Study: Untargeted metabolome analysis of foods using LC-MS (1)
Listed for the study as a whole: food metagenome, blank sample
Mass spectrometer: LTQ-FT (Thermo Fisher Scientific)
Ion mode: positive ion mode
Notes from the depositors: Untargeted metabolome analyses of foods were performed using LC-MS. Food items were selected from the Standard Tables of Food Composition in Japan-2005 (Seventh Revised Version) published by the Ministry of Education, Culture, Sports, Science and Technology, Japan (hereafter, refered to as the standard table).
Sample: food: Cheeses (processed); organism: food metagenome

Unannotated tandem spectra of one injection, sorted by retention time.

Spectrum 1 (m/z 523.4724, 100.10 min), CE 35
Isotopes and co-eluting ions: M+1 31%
strong (>30%): 211.0764 239.0946
medium (5-30%): 505.4926 184.1313 313.3621 221.1749 435.3868 504.5228
weak (<5%): 465.3333 151.1246 491.4543 396.9166 165.1322 323.2780 267.3018 495.3895 269.1127 418.4747 237.1032 335.2637 315.2485 291.3182 361.1899

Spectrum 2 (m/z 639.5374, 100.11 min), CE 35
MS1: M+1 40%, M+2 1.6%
strong (>30%): 467.4788 485.0519
medium (5-30%): 411.4402 428.9391
weak (<5%): 439.5326 389.2697

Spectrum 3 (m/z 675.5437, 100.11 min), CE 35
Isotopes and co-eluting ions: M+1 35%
strong (>30%): 659.5689 536.5372
medium (5-30%): 332.2648 435.1972 360.2167 421.3821 406.1932 558.4258 589.8356 431.7740 479.5565 600.6137 517.1670 534.8319
weak (<5%): 375.3631 658.4248 333.3718 621.6005 493.2601 270.1293 561.2761 660.8881 329.2307 397.0899 617.3234 562.4448

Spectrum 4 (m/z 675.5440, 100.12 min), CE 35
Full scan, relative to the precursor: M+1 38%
strong (>30%): 657.5617
medium (5-30%): 598.6262 656.5722
weak (<5%): 583.2529 336.2396

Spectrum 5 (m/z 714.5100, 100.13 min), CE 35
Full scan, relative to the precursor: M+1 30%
strong (>30%): 573.4910

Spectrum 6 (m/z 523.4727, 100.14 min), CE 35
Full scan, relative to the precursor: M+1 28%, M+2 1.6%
strong (>30%): 239.1142 211.0584
medium (5-30%): 505.4372 504.7919 347.0622 357.1979 463.4863 150.8979 184.0603
weak (<5%): 182.1551 272.8434 480.7129 235.2943 267.1891 397.2723 437.4102 165.0525

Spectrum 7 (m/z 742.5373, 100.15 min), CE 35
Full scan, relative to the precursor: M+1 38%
strong (>30%): 601.4795

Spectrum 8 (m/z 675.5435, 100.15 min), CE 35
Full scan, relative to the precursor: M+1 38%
strong (>30%): 657.5140
medium (5-30%): 614.1324 336.4166 598.2625
weak (<5%): 639.2154 563.4544 338.1952 558.6607 534.6649

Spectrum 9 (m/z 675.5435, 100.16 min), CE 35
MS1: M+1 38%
strong (>30%): 659.4727 536.5460 413.2963 535.7546 619.1909
medium (5-30%): 633.4194 421.4326 417.4652 477.5118 658.6163 381.3203 287.2841 603.8323 589.1641 321.3064 214.1525 463.1717 547.2619 393.3479 591.3463 600.3238 507.4059 583.4197 617.4319 320.2692
weak (<5%): 299.7775 631.3405 405.6729

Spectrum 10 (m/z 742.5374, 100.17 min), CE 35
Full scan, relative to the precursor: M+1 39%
strong (>30%): 601.4776

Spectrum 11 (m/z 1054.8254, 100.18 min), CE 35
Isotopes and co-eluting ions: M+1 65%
strong (>30%): 601.6454
medium (5-30%): 600.6570
weak (<5%): 889.2908 492.2826 736.8221 888.4708

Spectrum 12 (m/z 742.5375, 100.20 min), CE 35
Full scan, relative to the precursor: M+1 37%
strong (>30%): 603.5775
medium (5-30%): 602.7645 601.4924
weak (<5%): 727.2386

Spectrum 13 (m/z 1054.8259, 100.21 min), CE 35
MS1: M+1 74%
strong (>30%): 601.5391
weak (<5%): 600.4319 599.4579 808.5131 889.4417 737.4482

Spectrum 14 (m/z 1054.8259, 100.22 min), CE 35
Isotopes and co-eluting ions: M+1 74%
strong (>30%): 601.5942 602.6582
weak (<5%): 600.6064 914.5488

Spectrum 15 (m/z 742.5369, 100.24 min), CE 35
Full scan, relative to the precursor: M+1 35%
strong (>30%): 603.5956
medium (5-30%): 602.7197 601.5135

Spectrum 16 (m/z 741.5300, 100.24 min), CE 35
strong (>30%): 600.3995 453.8629 696.8223 724.5731 667.5156 463.2167 459.4896
medium (5-30%): 501.5135 336.3241 515.2352

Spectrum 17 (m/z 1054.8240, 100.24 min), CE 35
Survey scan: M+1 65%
strong (>30%): 601.6794
medium (5-30%): 600.9271 599.5022 889.4985
weak (<5%): 737.4672 997.7686 808.5000

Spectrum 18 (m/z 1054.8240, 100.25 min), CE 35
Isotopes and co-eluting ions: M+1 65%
strong (>30%): 601.5165 602.6171

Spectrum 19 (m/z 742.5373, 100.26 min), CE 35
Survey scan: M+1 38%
strong (>30%): 602.6130 601.5350

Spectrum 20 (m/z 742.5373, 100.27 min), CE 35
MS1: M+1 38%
strong (>30%): 603.6572
medium (5-30%): 602.7053 601.4697

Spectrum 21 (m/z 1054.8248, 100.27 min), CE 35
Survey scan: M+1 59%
strong (>30%): 601.5557 602.6140
weak (<5%): 1037.6196

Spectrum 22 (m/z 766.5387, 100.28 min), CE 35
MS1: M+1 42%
strong (>30%): 625.5460
medium (5-30%): 444.1759 723.5818 722.1390 680.3066 699.8671 287.1947 420.3672 747.4994 708.7975 482.4280 632.6325 640.6861 581.3500 681.3292 391.3747 643.2145
weak (<5%): 731.9416 285.2472 706.4549 622.5875 720.8107 611.6841 575.5700 554.5482 707.4561 523.7603

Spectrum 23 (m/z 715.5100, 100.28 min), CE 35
strong (>30%): 573.5023
medium (5-30%): 574.6024

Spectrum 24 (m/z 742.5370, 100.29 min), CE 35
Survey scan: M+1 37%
strong (>30%): 601.5670 602.5410

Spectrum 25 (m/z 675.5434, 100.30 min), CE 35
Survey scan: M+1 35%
strong (>30%): 657.4389
medium (5-30%): 658.7288 658.1100
weak (<5%): 598.3743 525.7548 560.3593 599.5357 591.3809 492.6978 549.7448

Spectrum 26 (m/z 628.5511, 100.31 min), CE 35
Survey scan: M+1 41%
strong (>30%): 523.4761 355.2835 383.3256 611.2928
weak (<5%): 327.2637 411.4689 610.6633 597.3865

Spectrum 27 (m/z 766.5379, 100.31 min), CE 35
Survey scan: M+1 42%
strong (>30%): 625.5357
weak (<5%): 722.5986 723.7557

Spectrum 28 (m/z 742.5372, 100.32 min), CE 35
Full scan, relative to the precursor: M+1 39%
strong (>30%): 601.5400 602.5546

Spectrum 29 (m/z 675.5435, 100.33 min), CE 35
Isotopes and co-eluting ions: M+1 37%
strong (>30%): 657.4926
medium (5-30%): 658.4542 659.3500 587.6334
weak (<5%): 591.3382 551.1979 329.3302 231.0207 457.3096

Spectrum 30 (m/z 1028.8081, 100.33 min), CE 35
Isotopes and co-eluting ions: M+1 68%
strong (>30%): 575.5469
weak (<5%): 1010.8019 551.3813 705.3765 573.3747

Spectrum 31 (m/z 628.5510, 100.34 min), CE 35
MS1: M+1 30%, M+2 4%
strong (>30%): 523.5176 355.2980 611.3022
medium (5-30%): 610.6821
weak (<5%): 327.2868 411.3555 597.1319 477.2286

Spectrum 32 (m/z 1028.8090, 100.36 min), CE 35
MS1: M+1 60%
strong (>30%): 575.5552
medium (5-30%): 574.9241 887.6414 507.5551
weak (<5%): 770.3261 1010.9673 573.2800 479.3120 663.8323 621.5159

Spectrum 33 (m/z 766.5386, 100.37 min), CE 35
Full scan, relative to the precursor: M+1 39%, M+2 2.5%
strong (>30%): 625.5862
weak (<5%): 419.2556 536.1248

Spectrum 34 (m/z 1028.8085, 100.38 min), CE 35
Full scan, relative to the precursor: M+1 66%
strong (>30%): 575.4998
weak (<5%): 1010.5106 705.7701

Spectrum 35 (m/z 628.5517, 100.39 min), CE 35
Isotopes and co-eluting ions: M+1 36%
strong (>30%): 523.4829 355.3533 383.3123 611.2180
medium (5-30%): 327.2856
weak (<5%): 477.4149 597.4872

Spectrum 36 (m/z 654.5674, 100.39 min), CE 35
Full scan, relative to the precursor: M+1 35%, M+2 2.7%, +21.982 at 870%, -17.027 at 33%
strong (>30%): 549.4811 355.3893 636.6537
medium (5-30%): 409.4067 619.0014 600.5068 608.3693 496.6719 523.5135 439.3502 568.6548 369.2450 444.7058 432.4973 323.1068 605.3807 245.2256 431.4953 453.3398 381.4176 201.2319 219.2082 297.3599 203.8890 341.4183 385.4106 272.1613 300.1922

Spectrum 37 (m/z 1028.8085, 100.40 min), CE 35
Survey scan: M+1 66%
strong (>30%): 575.5378 576.5872
medium (5-30%): 461.0967
weak (<5%): 1011.9424 1011.0750 562.6940 521.4957 699.3646

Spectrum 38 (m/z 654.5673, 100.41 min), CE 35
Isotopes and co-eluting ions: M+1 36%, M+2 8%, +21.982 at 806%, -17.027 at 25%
strong (>30%): 549.5305 355.3176 409.3379
medium (5-30%): 636.6820 383.3412 381.4297 637.5298 635.5136 622.1979 535.1929
weak (<5%): 587.4890 300.2537 569.3577 341.3701 612.9595 257.1988 521.0540 353.2975 401.2305 444.4619

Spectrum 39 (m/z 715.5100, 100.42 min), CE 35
strong (>30%): 573.4887 574.5055
weak (<5%): 565.4697

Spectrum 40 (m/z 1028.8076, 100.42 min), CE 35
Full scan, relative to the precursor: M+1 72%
strong (>30%): 575.4962 576.4705
weak (<5%): 969.8881 745.7726 595.7948 607.4546 747.4258 419.6645

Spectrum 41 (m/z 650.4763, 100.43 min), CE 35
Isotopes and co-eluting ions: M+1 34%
strong (>30%): 184.0923 632.5771
medium (5-30%): 509.5117 631.5836 457.4406 464.5253
weak (<5%): 184.8620 546.5322 533.2901 422.3190 585.3932 575.6501 440.3884 336.3964 378.2996 212.8777 551.4120 536.5625 545.6388 578.4183 616.4462 450.5034 576.7233 303.3660 613.9578 256.1344 427.6887

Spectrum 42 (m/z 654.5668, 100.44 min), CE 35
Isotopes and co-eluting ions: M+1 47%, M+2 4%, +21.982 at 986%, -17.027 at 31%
strong (>30%): 549.5462 355.3795 409.4012 637.5202
medium (5-30%): 636.5552 381.3002 383.4585
weak (<5%): 265.0304 619.4506 569.3531 345.3632 351.9179

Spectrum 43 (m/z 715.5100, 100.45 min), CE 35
strong (>30%): 573.4938 574.4678

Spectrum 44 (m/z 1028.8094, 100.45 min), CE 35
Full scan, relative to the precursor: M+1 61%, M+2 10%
strong (>30%): 576.6415 575.5344
weak (<5%): 969.5674 1011.3175 639.4941 1013.4177 809.6227

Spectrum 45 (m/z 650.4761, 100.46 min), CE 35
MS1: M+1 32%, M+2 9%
strong (>30%): 183.9901
medium (5-30%): 632.7561 509.3538 575.6633
weak (<5%): 450.4665 631.5925 618.7702 589.5934 633.7292 468.4169 538.3915 604.4642 561.9590 347.6884 440.4791

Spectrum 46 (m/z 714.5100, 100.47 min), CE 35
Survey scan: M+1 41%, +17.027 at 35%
strong (>30%): 573.5103

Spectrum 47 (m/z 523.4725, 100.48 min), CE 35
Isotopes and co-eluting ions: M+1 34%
strong (>30%): 211.0034 238.9725 505.3941
medium (5-30%): 221.2612 267.2202 417.0166 447.4039 311.2284 297.0838 183.1142 423.7441 288.8671 191.1465
weak (<5%): 284.1003 367.4418 508.2874 464.0939 435.3795 315.1854 234.8664 455.2256 351.1536 178.9012 481.2576 493.3668 506.6945 298.3342 379.3365

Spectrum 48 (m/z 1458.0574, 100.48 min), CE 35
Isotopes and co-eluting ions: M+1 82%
strong (>30%): 741.4271 740.4539 599.5164 743.4308 714.2113 716.3691 742.3983 601.5361 717.4703 600.4915 576.6584
medium (5-30%): 575.5642 471.0924 573.6853 602.6458 715.2626 567.7776
weak (<5%): 574.3866 1315.4174

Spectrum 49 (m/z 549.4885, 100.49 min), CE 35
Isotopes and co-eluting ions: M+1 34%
strong (>30%): 531.3640 285.2072 247.2658 239.1319 211.0928
medium (5-30%): 461.4736 313.2539 489.2488 460.5554 500.4774 475.4730 530.5148 504.7123 367.2592 503.3651 295.2923 499.5201 163.0827 433.6777 195.1953 177.1944 277.3450 518.0125 505.8987 391.4670 463.3438 219.2179 305.2272

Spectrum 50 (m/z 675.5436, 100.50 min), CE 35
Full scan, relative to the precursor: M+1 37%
strong (>30%): 657.6092
medium (5-30%): 598.1150 595.1525 658.4290 339.3304
weak (<5%): 338.4069 417.3879 481.6545 413.2104 419.2249 547.4174 534.7875 615.2981

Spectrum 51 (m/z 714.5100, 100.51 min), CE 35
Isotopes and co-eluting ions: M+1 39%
strong (>30%): 573.5145
